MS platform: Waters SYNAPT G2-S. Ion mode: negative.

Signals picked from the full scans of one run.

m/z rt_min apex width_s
855.657 9.20 5.3e2 11
773.399 9.22 1.2e3 41
788.390 9.22 9.3e2 11
745.375 9.22 8.6e2 18
795.511 9.22 8.4e2 20
837.271 9.22 6.1e2 6
626.214 9.23 1.3e3 19
795.570 9.23 1.2e3 96
831.500 9.23 9.7e2 26
248.581 9.23 7.8e2 12
744.366 9.23 6.5e2 7
729.562 9.23 6.4e2 11
584.333 9.25 1.4e3 4
560.332 9.25 9.5e2 34
807.431 9.25 7.5e2 11
178.067 9.25 6.1e2 15
735.332 9.27 8.7e2 15
814.506 9.27 8.4e2 11
329.249 9.27 8.2e2 7
800.668 9.27 8.1e2 56
477.259 9.27 8.1e2 6
899.520 9.27 6.9e2 10
837.402 9.28 1.3e3 23
495.272 9.28 1.2e3 22
969.556 9.28 1.1e3 11
824.391 9.28 9.6e2 17
879.412 9.28 9.4e2 41
951.518 9.30 8.2e2 6
894.540 9.30 6.5e2 6
807.588 9.32 1.4e3 88
925.511 9.32 1.1e3 7
853.306 9.32 9.2e2 17
841.435 9.32 8.4e2 28
797.407 9.34 1.2e3 44
481.234 9.34 9.9e2 8
305.247 9.34 9.6e2 13
785.403 9.34 8.1e2 9
577.204 9.34 7.4e2 16
848.449 9.37 1.3e3 40
890.458 9.37 1.2e3 21
